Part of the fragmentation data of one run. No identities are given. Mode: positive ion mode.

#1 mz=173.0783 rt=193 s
90.9041=8|103.0517=8|
117.0703=13|126.9976=10|
132.0056=10|149.9374=15|
150.0164=13|150.9406=10|
167.9547=8|173.0784=100

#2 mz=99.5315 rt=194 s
87.0058=82|87.5041=85|
88.5159=23|96.0109=50|
97.0255=44|99.5330=100

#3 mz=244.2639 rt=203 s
109.1025=13|127.1114=11|
153.0614=11|162.9730=9|
166.9795=15|185.0352=18|
199.9477=10|217.1688=12|
235.0655=12|244.2670=100

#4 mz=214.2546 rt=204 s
125.9881=11|131.0041=11|
140.9959=12|143.9991=12|
149.0115=12|149.9311=20|
172.9590=35|189.9956=11|
195.1272=12|214.2526=100

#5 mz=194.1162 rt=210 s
89.0637=9|125.9618=12|
135.0440=39|139.0403=11|
149.0165=8|151.9405=12|
157.0087=12|166.0278=12|
182.0109=12|194.1196=100

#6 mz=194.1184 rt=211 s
117.9965=8|120.0016=9|
125.0834=8|135.0422=30|
149.0110=9|152.0832=9|
168.1169=7|188.9674=8|
190.9889=8|194.1192=100

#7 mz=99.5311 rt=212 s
87.0035=44|96.0096=100|
97.0329=34|97.8871=9|
98.0079=27

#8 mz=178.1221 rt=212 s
84.9585=7|101.0046=8|
115.9571=10|143.9778=15|
146.9958=8|178.1202=100

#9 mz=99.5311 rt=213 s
87.0048=11|87.1049=9|
90.9453=13|96.0089=100|
96.0338=7|98.0183=17

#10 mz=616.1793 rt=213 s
497.1484=5|498.1483=11|
499.1640=8|502.0180=5|
528.1289=6|555.1638=7|
557.1627=32|558.1609=21|
614.1794=11|616.1733=100

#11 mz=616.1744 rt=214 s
368.8851=4|468.1031=6|
496.1657=6|497.1387=5|
498.1470=25|519.0070=6|
557.1651=22|558.1624=19|
569.3137=4|616.1780=100

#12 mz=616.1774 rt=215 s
483.1123=5|498.1518=10|
499.1386=5|539.8090=4|
555.1537=8|557.1667=30|
558.1589=11|560.0851=4|
614.1900=7|616.1780=100

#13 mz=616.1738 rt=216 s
482.7472=4|488.4217=4|
498.1463=9|499.1607=7|
554.0250=4|557.1675=32|
557.3638=4|558.1628=7|
614.1889=11|616.1791=100

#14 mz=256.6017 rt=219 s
84.0601=19|103.0393=16|
135.0802=51|177.0181=19|
177.0931=30|203.0077=20|
236.0906=73|244.8960=20|
245.0933=100|254.1000=78

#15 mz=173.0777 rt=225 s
127.0554=5|128.1074=5|
128.9542=8|130.0566=7|
132.8928=6|149.9402=13|
150.0121=22|162.0662=5|
167.0271=5|173.0780=100

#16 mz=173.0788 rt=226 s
108.0241=8|128.0513=9|
130.0619=11|132.0910=10|
149.9399=11|150.0140=25|
161.0548=10|167.0234=20|
167.9544=15|173.0789=100

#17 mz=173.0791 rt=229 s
122.0214=7|127.0128=6|
130.0422=7|130.0574=6|
132.0023=6|149.9418=27|
150.0138=18|151.9396=11|
157.0124=6|173.0775=100

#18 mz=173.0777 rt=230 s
101.9410=9|130.0647=11|
131.9260=29|132.0024=18|
143.9451=9|149.9481=35|
150.0157=53|165.0847=10|
167.9433=15|173.0789=100

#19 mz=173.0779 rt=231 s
84.9607=14|85.9476=8|
139.0062=7|140.0213=9|
149.9191=9|149.9409=17|
150.0156=33|159.0325=8|
166.0017=7|173.0780=100

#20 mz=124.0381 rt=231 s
74.9690=13|100.0319=34|
109.0147=47|109.0380=43|
110.9776=28|124.0406=100

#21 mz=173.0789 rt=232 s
130.9890=8|132.9232=11|
140.0568=10|149.9414=27|
150.0148=43|151.9395=12|
154.1370=11|155.1057=11|
170.0782=11|173.0765=100

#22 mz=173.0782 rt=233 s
87.0428=7|104.0059=7|
131.9322=17|132.8891=9|
133.8921=6|149.9370=23|
150.0152=20|153.9528=7|
167.9513=13|173.0795=100

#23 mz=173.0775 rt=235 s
74.9321=5|76.9308=7|
117.0934=4|131.9272=7|
138.0458=9|149.9407=7|
150.0120=8|151.9355=5|
155.9715=9|173.0797=100

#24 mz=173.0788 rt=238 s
76.9777=12|121.1003=9|
125.9656=6|132.0062=14|
147.0036=4|149.9421=13|
150.0189=21|151.9393=10|
173.0795=100

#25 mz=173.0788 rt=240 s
84.9596=9|90.9025=6|
122.0167=12|131.0274=8|
131.9228=7|149.9442=22|
150.0131=11|167.9521=20|
168.0189=8|173.0771=100

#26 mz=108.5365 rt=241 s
86.0033=28|87.0006=57|
88.0238=40|95.0120=100

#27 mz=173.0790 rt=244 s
113.1314=10|131.9172=10|
149.9413=32|150.0143=30|
154.1441=11|155.1033=14|
158.9782=14|159.0084=8|
167.0230=10|173.0786=100

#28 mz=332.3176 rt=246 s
183.0885=7|237.0041=8|
251.7751=6|284.2934=34|
285.0841=11|286.8355=6|
314.3102=7|327.8654=6|
330.2985=12|332.3186=100

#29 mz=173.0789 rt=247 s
131.9305=39|133.0120=7|
137.1248=6|149.9393=24|
150.0098=28|150.9755=6|
154.0505=8|155.9619=7|
167.9523=7|173.0788=100

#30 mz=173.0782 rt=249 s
130.0575=5|131.9292=15|
132.0059=8|134.0195=6|
145.9875=5|149.9405=7|
150.0120=16|167.9489=5|
173.0771=100

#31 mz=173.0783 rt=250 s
90.9701=6|97.9927=7|
110.9790=11|117.0014=7|
149.9438=8|151.9426=8|
166.0360=9|167.9801=10|
168.0224=9|173.0792=100

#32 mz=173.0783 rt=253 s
115.9554=13|126.0457=12|
131.9289=19|148.9476=17|
149.9441=11|150.0160=46|
173.0779=100

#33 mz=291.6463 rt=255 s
132.9276=90|171.0308=80|
173.0876=72|184.0753=100|
207.0506=77|220.9462=67|
232.9570=72|240.1049=82|
253.9568=85|288.1501=80

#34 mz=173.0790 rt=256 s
116.0661=7|117.0892=11|
130.0815=6|149.9398=22|
150.0135=22|151.9380=7|
151.9846=8|159.0065=9|
168.9050=8|173.0791=100

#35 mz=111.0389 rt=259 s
78.0010=15|79.0095=17|
87.0033=100|87.0397=19|
88.0232=35|96.0091=69|
99.0107=32|105.0145=51|
107.9958=19|109.0387=28

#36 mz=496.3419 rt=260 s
183.9719=3|184.0743=100|
184.1222=4|185.0786=7|
187.9898=3|221.9106=6|
309.1070=4|420.3759=4|
483.0260=3|496.3425=50

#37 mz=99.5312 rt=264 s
77.9974=17|79.0181=22|
87.0052=95|88.0228=46|
96.0090=100|97.0279=19

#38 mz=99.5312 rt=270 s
87.0020=100|95.0054=39|
96.0088=32|98.0084=33

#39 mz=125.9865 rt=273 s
84.0392=13|84.9592=100|
120.9816=11|123.0218=14

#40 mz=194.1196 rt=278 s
89.0577=17|116.9685=6|
133.0846=7|135.0411=10|
165.1137=12|166.0284=17|
170.9738=5|182.0387=11|
194.1185=100

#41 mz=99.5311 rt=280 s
79.0182=39|87.0042=100|
88.0108=20|96.0097=88

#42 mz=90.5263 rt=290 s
76.5167=23|79.0188=89|
87.0063=33|88.0234=100|
88.5247=23

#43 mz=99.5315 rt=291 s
77.9978=48|87.0050=100|
88.0231=48|97.0264=60|
98.0172=97

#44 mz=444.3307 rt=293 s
159.0043=9|160.0602=40|
172.9556=8|180.7837=9|
235.1389=11|272.1859=39|
273.1995=11|357.9465=9|
368.4154=9|444.3333=100

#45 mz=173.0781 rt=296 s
90.9055=10|113.9646=11|
122.0194=12|125.9846=10|
131.9277=20|140.0338=12|
149.9462=39|154.9343=10|
159.9876=13|173.0806=100

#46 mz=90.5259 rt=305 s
79.0175=10|87.0036=18|
88.0230=100|88.0498=4

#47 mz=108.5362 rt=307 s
86.0101=66|95.0102=100|
95.0315=37|96.0064=45|
97.8818=25|98.0086=52|
102.0257=57|105.0262=46|
106.0093=46

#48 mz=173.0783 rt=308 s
90.9039=8|131.0215=11|
131.9254=9|132.8884=14|
149.0121=7|149.9415=20|
151.9402=14|153.0427=8|
167.9483=13|173.0812=100

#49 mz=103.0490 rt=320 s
79.0186=48|87.9901=3|
88.0237=99|90.0197=3|
97.0277=100|100.0308=11|
100.1149=2|103.0513=9

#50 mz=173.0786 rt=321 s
122.0269=9|130.0633=7|
132.0052=8|149.9891=10|
150.0112=12|151.0135=7|
154.9619=7|167.9527=15|
170.0044=7|173.0787=100

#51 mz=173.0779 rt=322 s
109.8546=5|109.9543=5|
131.9275=15|149.9088=8|
149.9443=7|150.0167=10|
150.9036=17|173.0785=100

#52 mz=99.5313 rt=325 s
79.0169=26|83.0186=20|
87.0026=100|88.0219=27|
96.0090=57|97.0259=16

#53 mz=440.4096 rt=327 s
170.0270=10|219.9595=8|
283.2617=10|287.9694=10|
301.2976=8|340.3107=15|
379.1880=8|430.4103=16|
433.7488=11|440.4140=100

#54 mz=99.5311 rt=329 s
79.0192=24|87.0035=100|
88.0211=7|95.0089=23|
96.0087=58|97.0092=18

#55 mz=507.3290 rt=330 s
134.9995=11|155.0695=7|
177.0059=9|191.9778=7|
262.9657=6|423.2411=7|
448.2283=7|449.0514=7|
464.1093=7|507.3306=100

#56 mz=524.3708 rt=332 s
104.1093=24|184.0738=71|
283.0838=8|287.8802=8|
341.2993=17|377.0726=7|
472.5195=8|475.7280=8|
506.3754=9|524.3750=100

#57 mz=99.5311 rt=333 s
87.0039=100|88.0089=39|
88.0244=61|90.9493=18|
95.0089=40|95.9951=23|
96.0101=56|97.0100=81

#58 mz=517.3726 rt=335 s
258.9516=6|272.0312=6|
287.9263=6|306.2410=7|
327.1450=6|348.7941=6|
350.7210=6|373.6608=11|
454.0136=6|517.3708=100

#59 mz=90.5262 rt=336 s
76.5161=14|79.0181=12|
85.5192=11|87.0040=30|
88.0218=100

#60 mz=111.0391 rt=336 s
79.0166=11|87.0042=51|
88.0045=11|88.0225=28|
96.0076=69|97.0263=14|
99.0124=100|100.0237=11|
105.0153=24|108.0190=11

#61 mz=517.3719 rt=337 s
89.0616=4|252.2233=5|
271.9145=5|361.4141=4|
362.3367=4|416.9492=6|
430.8626=5|447.4454=4|
451.0229=5|517.3672=100

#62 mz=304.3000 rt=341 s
80.0474=15|149.9439=5|
192.9416=7|199.0608=7|
212.2335=6|220.0781=6|
226.0213=5|245.1112=6|
252.9467=9|304.3018=100

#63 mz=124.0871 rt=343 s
79.0171=8|82.0165=5|
84.9614=9|91.0280=11|
98.0258=15|99.9461=9|
100.0316=27|107.0590=12|
113.9630=13|124.0880=100

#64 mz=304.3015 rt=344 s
80.0490=4|80.9511=4|
227.0598=4|235.0983=5|
238.8730=4|249.0438=6|
256.9669=5|267.9259=6|
299.8777=4|304.3019=100

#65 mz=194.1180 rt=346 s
84.0411=7|107.0687=7|
125.0575=5|132.9241=9|
135.0466=22|152.9236=6|
168.9488=5|170.9589=10|
179.9086=7|194.1190=100

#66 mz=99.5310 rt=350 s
82.9966=100|87.0040=74|
88.0052=71|89.0108=60|
97.0287=39

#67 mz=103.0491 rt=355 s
79.0197=17|87.9622=2|
88.0232=100|97.0278=53|
99.0230=2

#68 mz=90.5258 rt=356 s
79.0202=15|87.0047=25|
88.0229=100|88.0455=13

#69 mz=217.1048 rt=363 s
97.0925=8|115.0417=6|
116.0029=6|129.0695=5|
152.9312=7|177.0085=13|
194.9818=6|195.0178=7|
204.1378=6|217.1055=100

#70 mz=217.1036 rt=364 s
97.9913=9|112.9935=10|
165.0052=8|174.0851=11|
177.9155=10|195.0142=12|
210.0676=11|213.0000=9|
214.0345=9|217.1033=100

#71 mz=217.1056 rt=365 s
132.9011=6|169.9450=6|
175.1003=12|176.9750=7|
177.0116=5|177.9981=6|
192.1362=7|194.9772=8|
200.9256=2|217.1048=100

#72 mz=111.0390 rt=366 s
79.0144=35|87.0018=47|
88.0233=21|90.0110=20|
96.0094=72|97.0089=36|
99.0131=100|105.0155=35|
108.0176=30|108.9051=21

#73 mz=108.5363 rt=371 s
86.0066=61|93.0193=59|
95.0101=100|96.0122=91|
98.0134=57|104.0379=77

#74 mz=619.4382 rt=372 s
237.0241=3|242.1176=3|
329.8342=3|361.8902=3|
377.9085=2|396.7591=3|
445.8177=3|539.9956=3|
579.0535=3|619.4423=100

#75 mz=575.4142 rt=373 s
89.0591=3|133.0865=4|
270.9259=3|320.1945=3|
345.0450=3|440.8290=3|
478.8316=3|508.4486=3|
551.7072=3|575.4105=100

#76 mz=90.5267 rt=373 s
85.5210=20|86.0215=18|
87.0034=23|87.5825=12|
88.0232=100|90.5259=11

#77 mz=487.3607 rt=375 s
197.0729=3|260.9760=6|
306.1586=4|322.8585=3|
333.8458=4|347.8748=4|
353.9434=3|386.7454=5|
466.7159=3|487.3637=100

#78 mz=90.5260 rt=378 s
79.0172=17|85.5208=13|
87.0068=28|88.0224=100

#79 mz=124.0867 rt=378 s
88.0178=4|99.9485=16|
113.9659=5|124.0882=100

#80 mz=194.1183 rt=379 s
123.1141=7|128.9908=11|
135.0423=23|138.9026=6|
152.0559=7|153.9409=9|
164.9631=6|168.9469=8|
170.9615=8|194.1188=100

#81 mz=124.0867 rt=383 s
88.0230=26|95.0451=4|
100.0334=20|109.0373=16|
113.9631=6|124.0849=100

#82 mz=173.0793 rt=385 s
111.0781=7|131.9297=9|
132.9132=10|137.9644=11|
140.0387=17|149.9183=8|
149.9380=37|151.9348=9|
168.0118=13|173.0789=100

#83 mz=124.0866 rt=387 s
88.0027=3|124.0862=100

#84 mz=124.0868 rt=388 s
97.0191=13|100.9496=4|
107.0595=9|116.9701=13|
124.0885=100

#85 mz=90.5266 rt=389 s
79.0181=24|87.0028=9|
87.9741=11|88.0221=100

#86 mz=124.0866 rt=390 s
88.0225=7|91.0233=7|
99.0094=10|100.0321=7|
109.0352=9|113.9645=10|
115.9624=3|124.0883=100

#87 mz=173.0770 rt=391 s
125.9887=8|131.0292=7|
131.9314=9|132.0043=7|
133.9704=8|153.9662=8|
155.0045=7|162.8705=9|
166.9843=11|173.0801=100

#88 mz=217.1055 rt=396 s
98.9846=9|111.0437=6|
151.9411=7|160.0045=8|
168.0652=12|170.0678=15|
176.9717=9|212.9941=6|
217.1044=100

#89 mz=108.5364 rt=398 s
87.0033=100|96.0088=68|
98.0127=42

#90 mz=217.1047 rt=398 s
134.0755=7|153.9464=7|
154.9785=7|169.9507=8|
175.0298=5|176.9500=6|
193.0035=8|193.9154=10|
211.9977=7|217.1041=100

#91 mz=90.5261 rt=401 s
79.0184=31|87.0033=14|
87.0503=4|88.0234=100

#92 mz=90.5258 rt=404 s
79.0169=33|87.0031=24|
88.0245=100|88.5231=10

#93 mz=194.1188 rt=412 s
80.9456=7|82.9447=7|
107.0476=10|153.0028=5|
188.9459=11|194.1195=100

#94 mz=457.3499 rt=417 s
146.0049=3|151.0876=3|
228.0698=3|250.9189=3|
336.8578=3|385.1973=4|
411.9635=3|414.2560=3|
419.2448=5|457.3500=100

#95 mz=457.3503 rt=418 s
264.9759=3|308.1581=4|
315.0740=5|319.8371=3|
332.9366=3|348.8302=3|
368.8842=4|374.2224=3|
382.9624=3|457.3482=100

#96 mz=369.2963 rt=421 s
125.0280=11|154.9837=10|
205.9956=12|233.0769=13|
261.1339=11|325.8268=24|
348.0926=21|357.2268=12|
367.2017=22|369.2967=100

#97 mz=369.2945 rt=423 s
79.0177=8|136.0973=7|
175.1211=8|233.1867=14|
278.1055=7|326.8392=8|
328.9163=12|329.2520=7|
355.6618=8|369.2972=100

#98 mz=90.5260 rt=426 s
79.0179=29|82.0149=5|
87.0063=8|88.0236=100

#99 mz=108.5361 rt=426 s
87.0056=32|95.5108=17|
97.5150=29|98.5117=100|
105.5424=14|106.5046=4

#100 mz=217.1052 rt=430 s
130.9994=7|135.9284=10|
150.9675=5|169.9260=5|
174.9559=12|194.9848=13|
195.0167=8|212.9871=9|
217.1029=100

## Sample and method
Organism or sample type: Mus musculus
Acquired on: maXis
Health: autism spectrum disorder model
Data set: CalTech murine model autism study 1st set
